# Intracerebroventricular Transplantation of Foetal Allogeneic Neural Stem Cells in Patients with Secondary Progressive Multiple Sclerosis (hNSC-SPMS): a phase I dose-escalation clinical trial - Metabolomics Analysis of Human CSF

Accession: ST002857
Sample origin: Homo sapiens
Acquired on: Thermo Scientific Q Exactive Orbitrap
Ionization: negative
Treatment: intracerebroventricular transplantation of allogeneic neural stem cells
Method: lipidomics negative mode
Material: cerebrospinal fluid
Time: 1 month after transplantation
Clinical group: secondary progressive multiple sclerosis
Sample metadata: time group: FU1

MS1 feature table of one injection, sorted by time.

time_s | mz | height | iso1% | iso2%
99 | 393.9630 | 1.0e4 | - | -
99 | 210.1325 | 8.8e3 | - | -
100 | 226.1559 | 7.2e3 | - | -
100 | 219.0071 | 2.1e4 | - | -
100 | 217.0752 | 1.5e4 | - | -
100 | 184.1083 | 1.1e4 | - | -
101 | 222.6837 | 2.4e4 | - | -
101 | 296.5178 | 1.5e4 | - | -
101 | 281.0162 | 1.3e4 | - | -
101 | 189.9787 | 1.3e4 | - | -
101 | 193.1087 | 1.1e4 | - | -
101 | 417.3224 | 1.0e4 | - | -
101 | 212.1402 | 8.9e3 | - | -
101 | 358.9935 | 8.8e3 | - | -
101 | 395.0688 | 8.7e4 | 40 | 22
101 | 317.0714 | 8.0e4 | - | -
101 | 135.0471 | 7.8e4 | - | -
101 | 301.0408 | 7.1e4 | - | -
101 | 159.9445 | 6.4e4 | - | -
101 | 317.0544 | 5.6e4 | - | -
101 | 179.9038 | 4.7e4 | - | -
101 | 349.0554 | 4.2e4 | - | -
101 | 351.0520 | 1.9e4 | - | -
101 | 387.0973 | 1.7e4 | - | -
101 | 329.0213 | 1.4e4 | - | -
101 | 158.8575 | 1.3e4 | - | -
101 | 185.0813 | 1.2e4 | - | -
101 | 746.1388 | 9.9e3 | - | -
101 | 229.1438 | 9.9e3 | - | -
101 | 167.0157 | 8.4e3 | - | -
101 | 240.1352 | 6.8e3 | - | -
102 | 332.0521 | 7.0e4 | - | -
102 | 333.0490 | 5.4e4 | - | -
102 | 173.0243 | 5.2e4 | - | -
102 | 367.2130 | 2.7e4 | - | -
102 | 279.1637 | 2.0e4 | - | -
102 | 241.0025 | 1.8e4 | - | -
102 | 241.1192 | 1.7e4 | - | -
102 | 429.0189 | 1.2e4 | - | -
102 | 178.5018 | 1.1e4 | - | -
102 | 146.0812 | 1.0e4 | - | -
102 | 143.9903 | 1.0e4 | - | -
102 | 344.9988 | 9.9e3 | - | -
102 | 226.0115 | 9.2e3 | - | -
102 | 276.1358 | 1.1e4 | - | -
103 | 225.1494 | 8.3e3 | - | -
103 | 240.9682 | 8.1e3 | - | -
103 | 142.0862 | 1.2e4 | - | -
103 | 169.0860 | 1.1e4 | - | -
103 | 189.0066 | 1.0e4 | - | -
103 | 159.1016 | 9.1e3 | - | -
103 | 233.1545 | 7.0e4 | 17 | -
103 | 313.1646 | 1.4e4 | - | -
103 | 252.1350 | 1.3e4 | - | -
104 | 449.1737 | 3.1e4 | - | -
104 | 237.0436 | 2.1e4 | - | -
104 | 187.0868 | 1.4e4 | - | -
104 | 144.0555 | 1.3e4 | - | -
104 | 188.0096 | 7.8e3 | - | -
104 | 353.2003 | 1.7e4 | - | -
104 | 178.0865 | 1.2e4 | - | -
104 | 281.1872 | 1.2e4 | - | -
105 | 459.2028 | 7.1e4 | 28 | -
105 | 335.9751 | 1.6e4 | - | -
105 | 208.9498 | 1.5e4 | - | -
105 | 671.0996 | 1.2e4 | - | -
105 | 474.2884 | 1.1e4 | - | -
105 | 272.1503 | 1.1e4 | - | -
105 | 301.1670 | 1.1e4 | - | -
105 | 169.0609 | 1.0e4 | - | -
105 | 167.1180 | 9.1e3 | - | -
105 | 247.1699 | 1.4e4 | - | -
105 | 283.9945 | 1.3e4 | - | -
105 | 237.1358 | 1.0e4 | - | -
105 | 367.0289 | 1.0e4 | - | -
105 | 287.9943 | 1.0e4 | - | -
105 | 202.1442 | 1.0e4 | - | -
105 | 129.0544 | 9.1e3 | - | -
105 | 191.1072 | 9.0e3 | - | -
105 | 225.1854 | 8.8e3 | - | -
106 | 222.6800 | 5.7e4 | - | -
106 | 395.2440 | 5.4e4 | 26 | -
106 | 238.6736 | 5.2e4 | - | -
106 | 270.1462 | 2.4e4 | - | -
106 | 583.2565 | 2.3e4 | - | -
106 | 298.5408 | 1.7e4 | - | -
106 | 376.0423 | 1.3e4 | - | -
106 | 126.0547 | 1.1e4 | - | -
106 | 240.1354 | 1.1e4 | - | -
106 | 212.1401 | 1.1e4 | - | -
106 | 489.2492 | 9.6e3 | - | -
106 | 525.2494 | 7.8e4 | - | -
106 | 223.3786 | 2.6e4 | - | -
106 | 315.0215 | 1.9e4 | - | -
106 | 595.1008 | 1.5e4 | - | -
106 | 377.9855 | 1.5e4 | - | -
106 | 243.1248 | 1.5e4 | - | -
106 | 226.1195 | 1.4e4 | - | -
106 | 238.8917 | 1.3e4 | - | -
106 | 273.1358 | 1.2e4 | - | -
